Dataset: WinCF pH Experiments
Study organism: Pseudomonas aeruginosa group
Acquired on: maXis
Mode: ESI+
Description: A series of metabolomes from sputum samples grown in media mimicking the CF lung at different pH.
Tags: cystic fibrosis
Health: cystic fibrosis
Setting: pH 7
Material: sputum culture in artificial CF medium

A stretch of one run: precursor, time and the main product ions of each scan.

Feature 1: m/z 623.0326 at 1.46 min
ions = {153.0506: 57, 179.0742: 56, 238.9103: 73, 266.1518: 59, 271.8211: 56, 271.9719: 61, 352.9582: 68, 421.9857: 57, 460.9564: 66, 478.0053: 74, 492.0508: 72, 500.8023: 60, 540.0247: 66, 623.0302: 100}

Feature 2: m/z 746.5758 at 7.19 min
ions = {104.1085: 14, 121.1033: 13, 184.0721: 100, 185.0783: 15, 204.0902: 13, 245.2412: 13, 322.2673: 12, 339.1584: 13, 412.0571: 17, 488.6529: 12, 577.5208: 17, 604.5490: 19, 605.5476: 46, 606.5496: 20}

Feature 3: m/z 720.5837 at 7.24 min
ions = {86.1094: 10, 97.1306: 11, 121.1032: 10, 138.0524: 11, 160.8899: 10, 164.9391: 10, 184.0738: 100, 239.2424: 9, 264.2643: 9, 331.0437: 14, 423.2727: 10, 466.2461: 10, 498.8333: 10, 577.5327: 18}

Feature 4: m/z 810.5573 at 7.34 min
ions = {124.9950: 13, 133.0881: 8, 154.0777: 10, 184.0739: 100, 248.2040: 8, 284.8566: 10, 310.8546: 8, 335.2269: 12, 418.9570: 9, 479.9603: 9, 524.1780: 10, 551.5064: 13, 696.3936: 11, 763.5623: 10}

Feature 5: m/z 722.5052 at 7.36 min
ions = {133.0875: 29, 184.0742: 100, 185.0755: 29, 219.1329: 26, 221.1325: 17, 291.2308: 28, 333.2393: 23, 335.2589: 20, 357.2093: 16, 444.3409: 16, 579.5312: 17, 592.5743: 21, 705.4670: 19, 722.5068: 24}

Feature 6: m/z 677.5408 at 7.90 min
ions = {165.0541: 13, 181.1176: 15, 184.0697: 20, 227.1348: 14, 304.2487: 19, 321.2795: 14, 347.2608: 17, 350.2673: 100, 351.2743: 17, 363.2531: 14, 375.2081: 13, 378.3218: 14, 404.2421: 13, 446.2409: 14}

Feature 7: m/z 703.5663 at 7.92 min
ions = {45.9198: 10, 184.0724: 100, 208.0907: 9, 265.2541: 9, 303.1366: 11, 321.2365: 9, 339.2892: 25, 340.2979: 22, 350.2701: 11, 405.2256: 10, 561.5010: 10, 562.5162: 12, 564.5298: 26, 565.5410: 13}

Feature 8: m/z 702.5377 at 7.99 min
ions = {85.1034: 10, 133.0813: 9, 184.0736: 100, 185.0793: 10, 205.1423: 10, 264.2776: 13, 339.2924: 32, 349.2375: 9, 464.3043: 9, 563.5383: 11, 564.5333: 30, 565.5508: 10, 605.5499: 9, 606.5584: 11}

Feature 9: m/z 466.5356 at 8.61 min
ions = {95.0825: 9, 121.0606: 8, 132.9734: 9, 133.0881: 8, 140.0684: 10, 144.0701: 10, 184.0714: 15, 242.2833: 15, 255.9359: 8, 261.2196: 8, 357.3188: 8, 381.1688: 10, 403.3512: 8, 466.5346: 100}

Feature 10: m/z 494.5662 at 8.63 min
ions = {96.0795: 11, 154.0507: 12, 197.0664: 11, 240.2642: 16, 252.9587: 13, 265.2705: 15, 279.1919: 12, 283.1684: 11, 286.3067: 11, 315.3111: 11, 335.2090: 13, 385.8091: 13, 448.4568: 13, 494.5659: 100}

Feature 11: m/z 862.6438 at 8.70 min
ions = {133.0833: 16, 184.0735: 100, 339.3306: 15, 423.7110: 15, 448.3475: 15, 491.8219: 14, 520.5804: 14, 602.5236: 14, 603.5353: 20, 604.5410: 18, 605.5444: 26, 666.6486: 19, 675.6197: 21, 862.6469: 27}

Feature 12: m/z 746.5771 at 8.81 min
ions = {124.9997: 3, 184.0731: 100, 185.0737: 6, 186.0797: 2, 339.2906: 2, 341.3065: 3, 603.5321: 3, 604.5430: 3, 605.5496: 29, 606.5568: 13, 607.5554: 4}

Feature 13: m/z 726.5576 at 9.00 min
ions = {146.9830: 26, 184.0725: 50, 185.0750: 23, 186.0756: 20, 337.2717: 62, 339.2884: 44, 413.3455: 17, 466.3413: 19, 542.4877: 93, 543.4929: 40, 544.5013: 30, 589.5482: 18, 666.4858: 100, 667.4895: 25}

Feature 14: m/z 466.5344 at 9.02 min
ions = {132.1015: 6, 135.1161: 6, 138.0898: 6, 140.1107: 5, 172.9142: 7, 184.0718: 6, 185.0741: 6, 242.2856: 7, 270.3145: 7, 301.1948: 6, 307.7433: 7, 421.2468: 6, 431.3966: 6, 466.5344: 100}

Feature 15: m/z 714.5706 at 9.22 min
ions = {161.1119: 18, 177.1139: 20, 184.0735: 100, 185.0768: 13, 315.2887: 14, 325.2735: 14, 433.3311: 12, 577.5185: 61, 578.5251: 17, 666.4865: 13, 698.5510: 18, 703.5770: 12, 711.4297: 15, 714.5643: 18}

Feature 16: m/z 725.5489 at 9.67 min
ions = {121.1028: 20, 146.9834: 17, 184.0729: 100, 185.0759: 33, 186.0723: 19, 193.1623: 18, 337.2723: 29, 339.2843: 20, 361.2729: 65, 364.2655: 31, 542.4857: 41, 666.4827: 30, 722.6620: 18, 725.5552: 24}

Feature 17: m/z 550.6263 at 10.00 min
ions = {77.0372: 12, 101.0679: 12, 149.0268: 14, 270.2772: 14, 278.2778: 16, 282.3097: 15, 284.2929: 19, 333.3185: 12, 492.5453: 15, 515.4487: 15, 519.8945: 12, 534.5729: 15, 547.4073: 18, 550.6277: 100}

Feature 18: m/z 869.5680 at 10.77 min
ions = {136.0396: 4, 150.0652: 12, 151.0685: 4, 165.1120: 16, 166.1131: 4, 184.0756: 12, 203.1186: 5, 206.1048: 5, 207.1234: 100, 208.1123: 17, 209.1043: 10, 209.1326: 8, 210.1054: 6, 568.2382: 4}

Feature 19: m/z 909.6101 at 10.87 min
ions = {124.0876: 57, 206.1399: 9, 243.1321: 7, 244.1340: 9, 244.1683: 14, 244.3019: 8, 245.1627: 8, 246.0979: 10, 247.1668: 100, 248.1686: 22, 249.1326: 26, 250.1496: 8, 251.1976: 7, 663.4540: 7}

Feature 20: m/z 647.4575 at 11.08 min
ions = {123.1142: 17, 223.1351: 16, 264.2681: 100, 265.2746: 40, 282.2785: 40, 319.2766: 16, 329.1650: 14, 359.2445: 16, 424.3450: 18, 442.2911: 24, 573.6004: 14, 632.6304: 26, 644.5645: 15, 647.4632: 48}

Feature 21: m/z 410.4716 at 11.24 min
ions = {85.1033: 13, 87.1009: 12, 91.0556: 17, 101.0703: 16, 118.0849: 16, 191.1481: 13, 207.1198: 13, 214.2578: 13, 235.1490: 13, 239.2175: 12, 243.2961: 14, 264.2676: 15, 275.1246: 13, 410.4669: 100}

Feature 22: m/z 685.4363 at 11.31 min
ions = {109.1017: 16, 209.1389: 14, 239.2362: 12, 275.0590: 12, 301.0640: 12, 389.2998: 12, 451.4590: 12, 515.4635: 13, 533.4258: 11, 547.5016: 12, 548.5626: 13, 608.3904: 19, 683.6277: 15, 685.4345: 100}

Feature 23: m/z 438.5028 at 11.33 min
ions = {81.0703: 8, 98.0733: 7, 101.0691: 8, 109.0965: 8, 137.1293: 9, 139.1174: 12, 184.0697: 9, 213.2351: 8, 240.2766: 7, 268.2966: 7, 284.2969: 9, 326.3555: 8, 384.4595: 9, 438.5036: 100}

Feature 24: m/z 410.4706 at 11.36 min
ions = {81.0648: 15, 97.0992: 15, 106.0625: 13, 124.0865: 13, 125.0005: 13, 205.0993: 13, 229.1914: 13, 242.2814: 24, 243.2917: 13, 261.2002: 13, 283.1915: 13, 311.1910: 15, 364.3030: 13, 410.4678: 100}

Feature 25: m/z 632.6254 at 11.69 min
ions = {79.0657: 26, 137.1292: 16, 176.1548: 19, 225.1798: 17, 264.2663: 100, 268.2606: 17, 268.2969: 26, 287.3111: 16, 298.2800: 16, 314.3411: 16, 417.4126: 20, 485.3933: 17, 630.5446: 36, 630.5997: 23}

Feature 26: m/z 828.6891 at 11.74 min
ions = {125.0896: 11, 184.0744: 100, 185.0769: 29, 232.1382: 10, 252.2734: 14, 264.2744: 21, 282.2790: 14, 630.6225: 44, 631.6117: 12, 648.6309: 43, 649.6231: 10, 650.6437: 10, 684.6000: 12, 810.6831: 15}

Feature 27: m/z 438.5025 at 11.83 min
ions = {94.0639: 13, 95.0844: 11, 101.0744: 12, 124.0867: 22, 126.0541: 12, 133.1043: 13, 167.1088: 11, 197.1475: 11, 203.1741: 13, 218.1249: 14, 229.1677: 14, 401.3700: 12, 420.3730: 11, 438.5036: 100}

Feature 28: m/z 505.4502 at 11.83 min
ions = {123.0438: 72, 125.0941: 73, 158.9670: 75, 264.2712: 75, 268.3023: 74, 335.0927: 77, 346.3272: 78, 389.3823: 81, 429.3229: 75, 475.5120: 81, 489.4488: 84, 502.3484: 73, 503.4203: 95, 503.4379: 100}

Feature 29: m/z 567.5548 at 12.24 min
ions = {236.2366: 17, 254.2873: 18, 264.2671: 100, 265.2723: 40, 273.2525: 14, 282.2787: 50, 282.3200: 24, 310.2634: 17, 311.2947: 15, 510.5557: 14, 522.5648: 16, 523.5562: 17, 564.5266: 30, 565.5209: 21}

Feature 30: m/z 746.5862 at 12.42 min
ions = {92.9144: 9, 130.0918: 10, 141.1620: 7, 184.0732: 100, 339.3044: 7, 498.3982: 7, 603.2182: 7, 603.5364: 13, 605.5466: 22, 606.5549: 14, 683.5098: 7, 684.4932: 8, 707.5004: 8, 744.8403: 7}

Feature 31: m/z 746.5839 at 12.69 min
ions = {60.0637: 10, 86.0947: 11, 111.0412: 10, 164.0037: 12, 184.0737: 100, 185.0766: 10, 195.0041: 10, 463.2125: 10, 575.4827: 10, 605.5441: 64, 606.5469: 32, 743.6135: 26, 744.6151: 11, 744.8418: 14}

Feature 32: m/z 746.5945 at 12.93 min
ions = {124.0887: 10, 184.0726: 100, 184.1043: 12, 185.0874: 9, 256.1519: 9, 603.5445: 12, 604.5459: 12, 605.5496: 40, 606.5453: 21, 607.5591: 9, 743.7151: 9, 744.5936: 10, 744.8373: 10, 746.5955: 13}

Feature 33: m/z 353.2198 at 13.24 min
ions = {69.9086: 14, 124.0848: 50, 125.0673: 19, 131.0641: 14, 148.0856: 31, 150.0943: 17, 165.1104: 14, 171.0920: 14, 172.0855: 16, 230.1409: 100, 231.1348: 16, 232.1805: 14, 254.1381: 30, 296.1485: 20}

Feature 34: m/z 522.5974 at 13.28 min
ions = {95.0884: 8, 137.1293: 8, 146.9789: 6, 184.0736: 7, 185.0743: 13, 190.9231: 7, 257.1301: 7, 270.3126: 15, 330.1080: 6, 433.2693: 7, 455.2089: 8, 458.7827: 8, 484.5225: 8, 522.5965: 100}

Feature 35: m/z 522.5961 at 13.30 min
ions = {133.9816: 17, 168.0685: 13, 184.0702: 19, 202.8566: 13, 214.0339: 14, 258.0391: 14, 260.0643: 13, 270.3253: 14, 280.1391: 18, 302.9187: 15, 393.9531: 15, 402.2182: 14, 402.9162: 13, 522.5983: 100}

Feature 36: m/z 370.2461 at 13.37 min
ions = {124.0857: 100, 125.0875: 13, 148.0883: 9, 149.0882: 11, 166.1030: 7, 189.1137: 11, 203.0380: 7, 213.1124: 12, 230.1443: 7, 231.1300: 9, 246.1246: 7, 254.1393: 7, 268.2602: 14, 289.2519: 7}

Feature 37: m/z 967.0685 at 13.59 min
ions = {266.9240: 9, 283.1582: 11, 289.9198: 8, 356.8973: 10, 376.8192: 8, 525.8086: 10, 797.4471: 13, 825.1269: 9, 922.0145: 100, 922.1010: 17, 922.1904: 9, 923.0130: 24, 924.0008: 17, 938.7158: 10}
